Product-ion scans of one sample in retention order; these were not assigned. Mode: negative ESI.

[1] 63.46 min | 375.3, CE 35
|| m/e || Abund [%] ||
|| 238.8 || 18 ||
|| 291.4 || 22 ||
|| 308.1 || 29 ||
|| 328.3 || 39 ||
|| 329.0 || 21 ||
|| 329.7 || 52 ||
|| 330.9 || 100 ||
|| 332.2 || 18 ||
|| 357.7 || 38 ||
|| 359.3 || 24 ||

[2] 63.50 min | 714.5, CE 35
|| m/e || Abund [%] ||
|| 255.2 || 46 ||
|| 256.2 || 5 ||
|| 277.2 || 51 ||
|| 278.3 || 9 ||
|| 279.2 || 100 ||
|| 280.3 || 15 ||
|| 452.2 || 29 ||
|| 453.2 || 5 ||
|| 474.1 || 3 ||
|| 670.9 || 3 ||

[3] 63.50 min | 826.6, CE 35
|| m/e || Abund [%] ||
|| 279.1 || 2 ||
|| 764.3 || 28 ||
|| 765.5 || 20 ||
|| 766.3 || 100 ||
|| 767.4 || 23 ||
|| 779.3 || 2 ||

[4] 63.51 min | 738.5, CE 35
|| m/e || Abund [%] ||
|| 279.2 || 100 ||
|| 280.2 || 11 ||
|| 458.3 || 2 ||
|| 476.2 || 13 ||
|| 477.3 || 5 ||
|| 692.3 || 3 ||
|| 693.2 || 4 ||

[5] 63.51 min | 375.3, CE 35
|| m/e || Abund [%] ||
|| 215.0 || 14 ||
|| 291.0 || 23 ||
|| 306.8 || 59 ||
|| 318.1 || 17 ||
|| 328.8 || 28 ||
|| 329.8 || 100 ||
|| 330.9 || 100 ||
|| 331.9 || 22 ||
|| 332.8 || 25 ||
|| 357.9 || 21 ||

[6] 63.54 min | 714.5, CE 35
|| m/e || Abund [%] ||
|| 255.2 || 48 ||
|| 256.2 || 9 ||
|| 277.2 || 61 ||
|| 278.5 || 18 ||
|| 279.3 || 100 ||
|| 280.1 || 20 ||
|| 452.1 || 33 ||
|| 453.2 || 9 ||
|| 459.1 || 5 ||
|| 671.2 || 6 ||

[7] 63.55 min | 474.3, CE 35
|| m/e || Abund [%] ||
|| 214.0 || 2 ||
|| 277.1 || 100 ||
|| 278.2 || 17 ||
|| 430.1 || 2 ||

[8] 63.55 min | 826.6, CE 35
|| m/e || Abund [%] ||
|| 279.3 || 2 ||
|| 764.3 || 21 ||
|| 765.3 || 15 ||
|| 766.3 || 100 ||
|| 767.3 || 26 ||

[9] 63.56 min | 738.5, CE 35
|| m/e || Abund [%] ||
|| 279.2 || 100 ||
|| 280.2 || 16 ||
|| 476.1 || 12 ||

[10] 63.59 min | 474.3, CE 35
|| m/e || Abund [%] ||
|| 214.0 || 3 ||
|| 277.1 || 100 ||
|| 278.2 || 19 ||

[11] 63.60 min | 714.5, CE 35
|| m/e || Abund [%] ||
|| 255.2 || 61 ||
|| 256.3 || 10 ||
|| 277.2 || 67 ||
|| 278.3 || 13 ||
|| 279.2 || 100 ||
|| 280.2 || 19 ||
|| 452.2 || 35 ||
|| 453.3 || 8 ||
|| 459.2 || 4 ||
|| 671.1 || 3 ||

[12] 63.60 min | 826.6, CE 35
|| m/e || Abund [%] ||
|| 764.3 || 23 ||
|| 765.3 || 13 ||
|| 766.3 || 100 ||
|| 767.3 || 27 ||

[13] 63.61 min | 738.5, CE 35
|| m/e || Abund [%] ||
|| 277.2 || 5 ||
|| 279.2 || 100 ||
|| 280.3 || 18 ||
|| 476.1 || 12 ||
|| 477.4 || 4 ||
|| 669.2 || 3 ||
|| 692.9 || 2 ||

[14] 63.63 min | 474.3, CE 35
|| m/e || Abund [%] ||
|| 214.1 || 2 ||
|| 277.1 || 100 ||
|| 278.3 || 15 ||

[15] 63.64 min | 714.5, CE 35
|| m/e || Abund [%] ||
|| 255.1 || 43 ||
|| 256.3 || 4 ||
|| 277.2 || 49 ||
|| 278.3 || 12 ||
|| 279.1 || 100 ||
|| 280.1 || 15 ||
|| 452.2 || 32 ||
|| 453.2 || 6 ||
|| 459.3 || 4 ||
|| 671.0 || 3 ||

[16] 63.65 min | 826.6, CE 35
|| m/e || Abund [%] ||
|| 764.4 || 27 ||
|| 765.5 || 16 ||
|| 766.4 || 100 ||
|| 767.3 || 28 ||
|| 779.6 || 3 ||

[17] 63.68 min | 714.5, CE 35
|| m/e || Abund [%] ||
|| 253.3 || 4 ||
|| 255.2 || 47 ||
|| 256.2 || 7 ||
|| 277.2 || 58 ||
|| 278.3 || 13 ||
|| 279.2 || 100 ||
|| 280.2 || 18 ||
|| 452.1 || 28 ||
|| 453.2 || 9 ||
|| 459.2 || 3 ||

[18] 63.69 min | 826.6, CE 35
|| m/e || Abund [%] ||
|| 764.3 || 25 ||
|| 765.5 || 20 ||
|| 766.3 || 100 ||
|| 767.4 || 28 ||
|| 780.3 || 2 ||

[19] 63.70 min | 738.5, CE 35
|| m/e || Abund [%] ||
|| 279.2 || 100 ||
|| 280.2 || 19 ||
|| 476.2 || 14 ||
|| 477.1 || 2 ||
|| 669.0 || 2 ||
|| 692.8 || 3 ||

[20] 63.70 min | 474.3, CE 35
|| m/e || Abund [%] ||
|| 214.0 || 2 ||
|| 277.1 || 100 ||
|| 278.2 || 20 ||
|| 429.1 || 3 ||
|| 430.0 || 8 ||

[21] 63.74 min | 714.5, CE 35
|| m/e || Abund [%] ||
|| 255.2 || 52 ||
|| 256.2 || 8 ||
|| 277.2 || 54 ||
|| 278.4 || 12 ||
|| 279.2 || 100 ||
|| 280.3 || 18 ||
|| 452.1 || 27 ||
|| 453.2 || 6 ||
|| 459.2 || 4 ||
|| 671.1 || 6 ||

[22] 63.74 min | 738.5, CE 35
|| m/e || Abund [%] ||
|| 279.2 || 100 ||
|| 280.3 || 13 ||
|| 458.2 || 3 ||
|| 476.2 || 16 ||
|| 477.3 || 3 ||
|| 669.3 || 2 ||

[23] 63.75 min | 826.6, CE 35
|| m/e || Abund [%] ||
|| 764.3 || 23 ||
|| 765.5 || 19 ||
|| 766.3 || 100 ||
|| 767.3 || 23 ||
|| 779.2 || 2 ||

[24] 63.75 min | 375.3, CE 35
|| m/e || Abund [%] ||
|| 289.2 || 14 ||
|| 301.1 || 14 ||
|| 328.9 || 55 ||
|| 329.9 || 81 ||
|| 330.8 || 100 ||
|| 331.8 || 15 ||
|| 341.2 || 17 ||
|| 346.1 || 20 ||
|| 357.1 || 31 ||
|| 375.2 || 13 ||

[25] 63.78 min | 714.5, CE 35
|| m/e || Abund [%] ||
|| 255.1 || 47 ||
|| 256.1 || 8 ||
|| 277.2 || 59 ||
|| 278.2 || 10 ||
|| 279.2 || 100 ||
|| 280.2 || 12 ||
|| 434.2 || 4 ||
|| 452.1 || 21 ||
|| 453.2 || 4 ||
|| 671.0 || 6 ||

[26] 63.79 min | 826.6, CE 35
|| m/e || Abund [%] ||
|| 764.3 || 25 ||
|| 765.6 || 24 ||
|| 766.4 || 100 ||
|| 767.3 || 26 ||
|| 779.4 || 2 ||

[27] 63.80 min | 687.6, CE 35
|| m/e || Abund [%] ||
|| 641.5 || 100 ||
|| 642.5 || 29 ||

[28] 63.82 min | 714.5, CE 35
|| m/e || Abund [%] ||
|| 255.2 || 43 ||
|| 256.2 || 5 ||
|| 277.1 || 56 ||
|| 278.1 || 8 ||
|| 279.2 || 100 ||
|| 280.2 || 14 ||
|| 452.1 || 28 ||
|| 453.1 || 7 ||
|| 459.4 || 2 ||
|| 671.0 || 6 ||

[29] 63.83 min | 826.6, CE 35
|| m/e || Abund [%] ||
|| 764.3 || 24 ||
|| 765.5 || 16 ||
|| 766.3 || 100 ||
|| 767.4 || 23 ||
|| 779.5 || 3 ||

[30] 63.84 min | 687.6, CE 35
|| m/e || Abund [%] ||
|| 641.5 || 100 ||
|| 642.5 || 29 ||

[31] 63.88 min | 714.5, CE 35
|| m/e || Abund [%] ||
|| 255.2 || 49 ||
|| 256.2 || 7 ||
|| 277.3 || 53 ||
|| 278.2 || 12 ||
|| 279.2 || 100 ||
|| 280.3 || 12 ||
|| 452.1 || 31 ||
|| 453.1 || 8 ||
|| 458.4 || 3 ||
|| 671.1 || 4 ||

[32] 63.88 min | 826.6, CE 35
|| m/e || Abund [%] ||
|| 764.3 || 28 ||
|| 765.6 || 23 ||
|| 766.4 || 100 ||
|| 767.3 || 32 ||

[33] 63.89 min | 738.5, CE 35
|| m/e || Abund [%] ||
|| 279.2 || 100 ||
|| 280.3 || 20 ||
|| 476.3 || 11 ||
|| 668.8 || 4 ||
|| 670.2 || 2 ||
|| 692.4 || 3 ||

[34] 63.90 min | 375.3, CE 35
|| m/e || Abund [%] ||
|| 290.9 || 37 ||
|| 302.4 || 22 ||
|| 310.9 || 16 ||
|| 318.9 || 26 ||
|| 329.9 || 68 ||
|| 330.8 || 52 ||
|| 332.0 || 20 ||
|| 332.9 || 100 ||
|| 357.4 || 43 ||
|| 373.6 || 38 ||

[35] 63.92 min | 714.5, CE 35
|| m/e || Abund [%] ||
|| 255.2 || 42 ||
|| 256.2 || 6 ||
|| 277.1 || 51 ||
|| 278.1 || 12 ||
|| 279.2 || 100 ||
|| 280.3 || 14 ||
|| 452.1 || 28 ||
|| 453.2 || 5 ||
|| 476.2 || 4 ||
|| 671.1 || 5 ||

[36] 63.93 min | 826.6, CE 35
|| m/e || Abund [%] ||
|| 764.3 || 29 ||
|| 765.5 || 22 ||
|| 766.3 || 100 ||
|| 767.4 || 30 ||
|| 779.3 || 3 ||

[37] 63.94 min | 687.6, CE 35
|| m/e || Abund [%] ||
|| 641.5 || 100 ||
|| 642.6 || 31 ||

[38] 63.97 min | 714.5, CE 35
|| m/e || Abund [%] ||
|| 255.2 || 38 ||
|| 256.3 || 6 ||
|| 277.1 || 49 ||
|| 278.2 || 12 ||
|| 279.2 || 100 ||
|| 280.2 || 16 ||
|| 452.2 || 24 ||
|| 453.1 || 5 ||
|| 460.3 || 2 ||
|| 671.1 || 2 ||

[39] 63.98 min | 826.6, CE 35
|| m/e || Abund [%] ||
|| 764.3 || 25 ||
|| 765.5 || 19 ||
|| 766.3 || 100 ||
|| 767.3 || 26 ||
|| 779.3 || 3 ||

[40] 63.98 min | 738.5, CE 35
|| m/e || Abund [%] ||
|| 279.2 || 100 ||
|| 280.3 || 12 ||
|| 458.3 || 3 ||
|| 476.2 || 12 ||
|| 477.3 || 3 ||
|| 668.9 || 2 ||
|| 692.6 || 2 ||

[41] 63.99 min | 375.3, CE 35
|| m/e || Abund [%] ||
|| 247.0 || 16 ||
|| 289.2 || 19 ||
|| 290.9 || 14 ||
|| 305.9 || 30 ||
|| 306.7 || 24 ||
|| 317.0 || 35 ||
|| 328.7 || 67 ||
|| 330.0 || 81 ||
|| 330.9 || 100 ||
|| 375.1 || 37 ||

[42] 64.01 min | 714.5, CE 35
|| m/e || Abund [%] ||
|| 255.2 || 44 ||
|| 256.2 || 9 ||
|| 277.1 || 54 ||
|| 278.3 || 14 ||
|| 279.2 || 100 ||
|| 280.3 || 20 ||
|| 452.2 || 24 ||
|| 453.3 || 7 ||
|| 460.2 || 4 ||
|| 671.1 || 4 ||

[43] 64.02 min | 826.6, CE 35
|| m/e || Abund [%] ||
|| 764.2 || 29 ||
|| 765.5 || 23 ||
|| 766.4 || 100 ||
|| 767.4 || 36 ||
|| 779.3 || 2 ||

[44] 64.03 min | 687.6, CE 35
|| m/e || Abund [%] ||
|| 639.7 || 2 ||
|| 641.5 || 100 ||
|| 642.6 || 30 ||

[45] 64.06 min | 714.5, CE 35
|| m/e || Abund [%] ||
|| 253.3 || 5 ||
|| 255.2 || 36 ||
|| 256.2 || 6 ||
|| 277.1 || 51 ||
|| 278.1 || 12 ||
|| 279.2 || 100 ||
|| 280.2 || 13 ||
|| 452.2 || 21 ||
|| 453.2 || 6 ||
|| 671.1 || 4 ||

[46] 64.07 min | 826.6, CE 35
|| m/e || Abund [%] ||
|| 764.3 || 30 ||
|| 765.5 || 22 ||
|| 766.3 || 100 ||
|| 767.3 || 29 ||
|| 779.2 || 2 ||

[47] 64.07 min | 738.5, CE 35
|| m/e || Abund [%] ||
|| 277.1 || 2 ||
|| 279.2 || 100 ||
|| 280.2 || 18 ||
|| 476.2 || 12 ||
|| 669.0 || 4 ||
|| 693.0 || 3 ||

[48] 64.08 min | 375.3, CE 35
|| m/e || Abund [%] ||
|| 250.8 || 7 ||
|| 287.6 || 7 ||
|| 307.0 || 22 ||
|| 328.8 || 38 ||
|| 329.6 || 72 ||
|| 330.7 || 100 ||
|| 333.0 || 21 ||
|| 341.2 || 6 ||
|| 360.2 || 14 ||
|| 375.3 || 10 ||

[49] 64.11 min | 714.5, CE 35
|| m/e || Abund [%] ||
|| 255.3 || 53 ||
|| 256.3 || 8 ||
|| 277.2 || 57 ||
|| 278.3 || 14 ||
|| 279.2 || 100 ||
|| 280.2 || 18 ||
|| 452.2 || 28 ||
|| 453.2 || 8 ||
|| 459.3 || 3 ||
|| 671.1 || 6 ||

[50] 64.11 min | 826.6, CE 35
|| m/e || Abund [%] ||
|| 764.3 || 27 ||
|| 765.4 || 21 ||
|| 766.3 || 100 ||
|| 767.4 || 27 ||
|| 779.4 || 3 ||

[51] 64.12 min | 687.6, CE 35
|| m/e || Abund [%] ||
|| 641.5 || 100 ||
|| 642.5 || 26 ||

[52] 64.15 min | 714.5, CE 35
|| m/e || Abund [%] ||
|| 255.2 || 45 ||
|| 256.2 || 6 ||
|| 277.1 || 46 ||
|| 278.2 || 11 ||
|| 279.2 || 100 ||
|| 280.2 || 13 ||
|| 452.2 || 22 ||
|| 453.2 || 4 ||
|| 459.1 || 4 ||
|| 670.9 || 4 ||

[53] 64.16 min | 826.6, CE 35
|| m/e || Abund [%] ||
|| 764.4 || 26 ||
|| 765.6 || 26 ||
|| 766.4 || 100 ||
|| 767.4 || 33 ||
|| 780.2 || 2 ||

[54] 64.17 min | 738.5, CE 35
|| m/e || Abund [%] ||
|| 277.2 || 3 ||
|| 279.2 || 100 ||
|| 280.2 || 14 ||
|| 476.2 || 16 ||
|| 477.2 || 3 ||
|| 600.3 || 3 ||
|| 678.3 || 2 ||

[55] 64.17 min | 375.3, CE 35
|| m/e || Abund [%] ||
|| 239.0 || 12 ||
|| 290.8 || 35 ||
|| 306.5 || 20 ||
|| 307.3 || 37 ||
|| 328.8 || 89 ||
|| 329.7 || 100 ||
|| 330.9 || 77 ||
|| 340.6 || 14 ||
|| 357.3 || 25 ||
|| 358.1 || 35 ||

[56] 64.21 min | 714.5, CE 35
|| m/e || Abund [%] ||
|| 255.2 || 52 ||
|| 256.2 || 7 ||
|| 277.2 || 58 ||
|| 278.3 || 11 ||
|| 279.2 || 100 ||
|| 280.3 || 20 ||
|| 434.2 || 2 ||
|| 452.3 || 29 ||
|| 453.3 || 7 ||
|| 670.9 || 5 ||

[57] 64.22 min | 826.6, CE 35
|| m/e || Abund [%] ||
|| 764.4 || 27 ||
|| 765.6 || 22 ||
|| 766.4 || 100 ||
|| 767.3 || 35 ||
|| 779.4 || 2 ||

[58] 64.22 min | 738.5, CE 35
|| m/e || Abund [%] ||
|| 277.2 || 2 ||
|| 279.2 || 100 ||
|| 280.3 || 14 ||
|| 476.0 || 14 ||
|| 477.3 || 2 ||

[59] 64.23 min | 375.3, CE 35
|| m/e || Abund [%] ||
|| 290.6 || 19 ||
|| 305.9 || 23 ||
|| 316.2 || 25 ||
|| 328.8 || 76 ||
|| 329.9 || 68 ||
|| 330.8 || 100 ||
|| 331.8 || 20 ||
|| 358.1 || 36 ||
|| 359.4 || 13 ||
|| 375.3 || 22 ||

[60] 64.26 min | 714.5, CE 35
|| m/e || Abund [%] ||
|| 255.1 || 47 ||
|| 256.3 || 7 ||
|| 277.2 || 55 ||
|| 278.2 || 8 ||
|| 279.2 || 100 ||
|| 280.3 || 16 ||
|| 452.1 || 28 ||
|| 453.2 || 5 ||
|| 474.1 || 3 ||
|| 670.9 || 3 ||

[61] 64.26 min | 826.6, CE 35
|| m/e || Abund [%] ||
|| 764.3 || 26 ||
|| 765.3 || 10 ||
|| 766.4 || 100 ||
|| 767.3 || 28 ||
|| 779.3 || 2 ||

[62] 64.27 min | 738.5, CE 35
|| m/e || Abund [%] ||
|| 277.2 || 3 ||
|| 279.2 || 100 ||
|| 280.3 || 17 ||
|| 476.2 || 16 ||
|| 477.1 || 2 ||
|| 668.9 || 2 ||

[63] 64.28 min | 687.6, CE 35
|| m/e || Abund [%] ||
|| 641.6 || 100 ||
|| 642.6 || 35 ||

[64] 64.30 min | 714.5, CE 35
|| m/e || Abund [%] ||
|| 255.3 || 51 ||
|| 256.2 || 9 ||
|| 277.2 || 68 ||
|| 278.4 || 17 ||
|| 279.2 || 100 ||
|| 280.2 || 10 ||
|| 452.2 || 35 ||
|| 453.3 || 6 ||
|| 459.3 || 7 ||
|| 671.1 || 7 ||

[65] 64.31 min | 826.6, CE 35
|| m/e || Abund [%] ||
|| 764.3 || 28 ||
|| 765.3 || 12 ||
|| 766.3 || 100 ||
|| 767.3 || 22 ||

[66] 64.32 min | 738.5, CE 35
|| m/e || Abund [%] ||
|| 277.3 || 2 ||
|| 279.1 || 100 ||
|| 280.3 || 14 ||
|| 476.2 || 12 ||
|| 477.2 || 3 ||
|| 668.9 || 3 ||

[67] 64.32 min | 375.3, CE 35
|| m/e || Abund [%] ||
|| 153.0 || 16 ||
|| 215.1 || 16 ||
|| 289.9 || 13 ||
|| 306.1 || 13 ||
|| 307.1 || 28 ||
|| 328.6 || 34 ||
|| 329.4 || 38 ||
|| 330.9 || 100 ||
|| 331.9 || 21 ||
|| 358.2 || 14 ||

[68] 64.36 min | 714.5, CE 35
|| m/e || Abund [%] ||
|| 255.2 || 48 ||
|| 256.2 || 6 ||
|| 277.1 || 55 ||
|| 278.1 || 12 ||
|| 279.2 || 100 ||
|| 280.3 || 18 ||
|| 452.2 || 31 ||
|| 453.1 || 4 ||
|| 459.1 || 3 ||
|| 671.2 || 5 ||

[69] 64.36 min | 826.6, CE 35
|| m/e || Abund [%] ||
|| 764.3 || 24 ||
|| 765.6 || 17 ||
|| 766.3 || 100 ||
|| 767.3 || 26 ||

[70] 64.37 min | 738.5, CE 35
|| m/e || Abund [%] ||
|| 279.1 || 100 ||
|| 280.2 || 16 ||
|| 476.1 || 20 ||
|| 477.2 || 4 ||
|| 691.9 || 3 ||
|| 720.4 || 2 ||

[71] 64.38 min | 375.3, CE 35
|| m/e || Abund [%] ||
|| 268.8 || 24 ||
|| 291.0 || 61 ||
|| 305.9 || 24 ||
|| 307.0 || 47 ||
|| 328.6 || 85 ||
|| 329.7 || 81 ||
|| 330.8 || 100 ||
|| 333.1 || 27 ||
|| 354.9 || 24 ||
|| 358.0 || 99 ||

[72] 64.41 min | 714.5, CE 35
|| m/e || Abund [%] ||
|| 255.1 || 43 ||
|| 256.3 || 7 ||
|| 277.2 || 54 ||
|| 278.1 || 9 ||
|| 279.2 || 100 ||
|| 280.2 || 13 ||
|| 452.1 || 24 ||
|| 453.2 || 7 ||
|| 459.1 || 3 ||
|| 671.0 || 4 ||

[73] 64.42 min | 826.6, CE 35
|| m/e || Abund [%] ||
|| 764.3 || 23 ||
|| 765.4 || 19 ||
|| 766.3 || 100 ||
|| 767.3 || 31 ||
|| 780.4 || 4 ||

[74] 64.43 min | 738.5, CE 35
|| m/e || Abund [%] ||
|| 279.2 || 100 ||
|| 280.3 || 17 ||
|| 476.2 || 15 ||
|| 477.0 || 4 ||
|| 669.0 || 3 ||
|| 692.1 || 2 ||

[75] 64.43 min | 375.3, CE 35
|| m/e || Abund [%] ||
|| 288.8 || 28 ||
|| 297.1 || 10 ||
|| 305.8 || 13 ||
|| 328.8 || 100 ||
|| 329.6 || 9 ||
|| 330.9 || 38 ||
|| 331.8 || 10 ||
|| 355.3 || 26 ||
|| 357.2 || 21 ||
|| 374.9 || 24 ||

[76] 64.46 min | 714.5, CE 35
|| m/e || Abund [%] ||
|| 255.1 || 41 ||
|| 256.2 || 8 ||
|| 277.2 || 53 ||
|| 278.4 || 15 ||
|| 279.2 || 100 ||
|| 280.3 || 15 ||
|| 452.2 || 28 ||
|| 453.3 || 5 ||
|| 459.2 || 3 ||
|| 671.2 || 4 ||

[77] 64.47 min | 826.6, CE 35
|| m/e || Abund [%] ||
|| 279.3 || 2 ||
|| 764.3 || 29 ||
|| 765.6 || 19 ||
|| 766.4 || 100 ||
|| 767.3 || 29 ||

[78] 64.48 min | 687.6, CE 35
|| m/e || Abund [%] ||
|| 641.6 || 100 ||
|| 642.6 || 32 ||

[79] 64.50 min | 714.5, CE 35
|| m/e || Abund [%] ||
|| 255.2 || 48 ||
|| 256.2 || 6 ||
|| 277.2 || 48 ||
|| 278.1 || 11 ||
|| 279.2 || 100 ||
|| 280.3 || 13 ||
|| 452.2 || 22 ||
|| 453.2 || 5 ||
|| 459.4 || 2 ||
|| 670.9 || 3 ||

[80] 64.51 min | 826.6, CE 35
|| m/e || Abund [%] ||
|| 764.3 || 25 ||
|| 765.5 || 18 ||
|| 766.3 || 100 ||
|| 767.3 || 26 ||
|| 780.3 || 3 ||

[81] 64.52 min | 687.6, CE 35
|| m/e || Abund [%] ||
|| 641.5 || 100 ||
|| 642.5 || 38 ||

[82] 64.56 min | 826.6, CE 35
|| m/e || Abund [%] ||
|| 764.4 || 28 ||
|| 765.4 || 13 ||
|| 766.3 || 100 ||
|| 767.4 || 29 ||

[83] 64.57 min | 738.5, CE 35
|| m/e || Abund [%] ||
|| 277.2 || 3 ||
|| 279.2 || 100 ||
|| 280.3 || 14 ||
|| 458.2 || 3 ||
|| 476.2 || 19 ||
|| 690.9 || 3 ||
|| 693.1 || 3 ||

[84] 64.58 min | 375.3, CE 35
|| m/e || Abund [%] ||
|| 238.9 || 11 ||
|| 249.1 || 8 ||
|| 257.0 || 10 ||
|| 291.0 || 17 ||
|| 307.0 || 28 ||
|| 328.8 || 79 ||
|| 329.9 || 43 ||
|| 330.9 || 100 ||
|| 357.0 || 12 ||
|| 373.2 || 11 ||

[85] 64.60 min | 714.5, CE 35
|| m/e || Abund [%] ||
|| 255.3 || 51 ||
|| 256.2 || 6 ||
|| 277.1 || 49 ||
|| 278.2 || 11 ||
|| 279.2 || 100 ||
|| 280.3 || 13 ||
|| 452.2 || 23 ||
|| 453.3 || 6 ||
|| 459.1 || 3 ||
|| 671.0 || 4 ||

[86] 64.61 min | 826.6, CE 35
|| m/e || Abund [%] ||
|| 764.3 || 27 ||
|| 765.5 || 26 ||
|| 766.3 || 100 ||
|| 767.3 || 33 ||
|| 779.4 || 2 ||

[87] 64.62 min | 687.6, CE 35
|| m/e || Abund [%] ||
|| 641.5 || 100 ||
|| 642.5 || 30 ||

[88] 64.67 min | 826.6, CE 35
|| m/e || Abund [%] ||
|| 764.3 || 37 ||
|| 765.8 || 52 ||
|| 766.4 || 100 ||
|| 767.4 || 36 ||
|| 780.3 || 3 ||

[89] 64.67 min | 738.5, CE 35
|| m/e || Abund [%] ||
|| 277.2 || 2 ||
|| 279.2 || 100 ||
|| 280.3 || 19 ||
|| 476.2 || 14 ||
|| 477.2 || 3 ||
|| 669.1 || 2 ||

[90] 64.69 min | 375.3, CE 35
|| m/e || Abund [%] ||
|| 285.1 || 16 ||
|| 291.0 || 35 ||
|| 306.6 || 40 ||
|| 308.0 || 26 ||
|| 329.0 || 100 ||
|| 329.8 || 35 ||
|| 330.8 || 77 ||
|| 331.8 || 62 ||
|| 337.5 || 19 ||
|| 359.2 || 25 ||

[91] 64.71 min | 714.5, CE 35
|| m/e || Abund [%] ||
|| 255.2 || 46 ||
|| 256.2 || 6 ||
|| 277.1 || 58 ||
|| 278.2 || 11 ||
|| 279.2 || 100 ||
|| 280.2 || 15 ||
|| 452.2 || 22 ||
|| 453.3 || 8 ||
|| 459.2 || 4 ||
|| 670.9 || 7 ||

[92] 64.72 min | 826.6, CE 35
|| m/e || Abund [%] ||
|| 764.3 || 30 ||
|| 765.4 || 20 ||
|| 766.3 || 100 ||
|| 767.3 || 24 ||
|| 779.1 || 2 ||
|| 780.2 || 3 ||

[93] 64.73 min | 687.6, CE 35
|| m/e || Abund [%] ||
|| 641.5 || 100 ||
|| 642.6 || 33 ||

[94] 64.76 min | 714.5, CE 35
|| m/e || Abund [%] ||
|| 255.2 || 43 ||
|| 256.2 || 7 ||
|| 277.1 || 46 ||
|| 278.2 || 11 ||
|| 279.2 || 100 ||
|| 280.3 || 17 ||
|| 452.2 || 22 ||
|| 453.3 || 4 ||
|| 459.2 || 3 ||
|| 460.1 || 3 ||

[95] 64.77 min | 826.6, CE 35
|| m/e || Abund [%] ||
|| 764.3 || 26 ||
|| 765.4 || 13 ||
|| 766.3 || 100 ||
|| 767.3 || 20 ||
|| 779.0 || 2 ||
|| 779.8 || 2 ||

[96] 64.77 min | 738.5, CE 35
|| m/e || Abund [%] ||
|| 277.2 || 3 ||
|| 279.1 || 100 ||
|| 280.2 || 13 ||
|| 458.3 || 2 ||
|| 476.2 || 15 ||
|| 477.2 || 4 ||
|| 669.1 || 3 ||
|| 669.9 || 2 ||
|| 692.1 || 2 ||

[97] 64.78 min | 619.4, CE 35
|| m/e || Abund [%] ||
|| 255.1 || 22 ||
|| 362.7 || 31 ||
|| 391.2 || 40 ||
|| 409.2 || 15 ||
|| 515.8 || 22 ||
|| 549.5 || 27 ||
|| 551.8 || 29 ||
|| 553.2 || 15 ||
|| 573.8 || 100 ||
|| 574.7 || 51 ||

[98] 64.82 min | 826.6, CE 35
|| m/e || Abund [%] ||
|| 764.3 || 27 ||
|| 765.5 || 21 ||
|| 766.4 || 100 ||
|| 767.3 || 26 ||

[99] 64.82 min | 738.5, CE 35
|| m/e || Abund [%] ||
|| 277.2 || 2 ||
|| 279.1 || 100 ||
|| 280.3 || 12 ||
|| 476.2 || 17 ||
|| 477.1 || 3 ||
|| 670.3 || 2 ||
|| 691.1 || 3 ||
|| 692.2 || 3 ||

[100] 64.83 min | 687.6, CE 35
|| m/e || Abund [%] ||
|| 641.5 || 100 ||
|| 642.6 || 31 ||
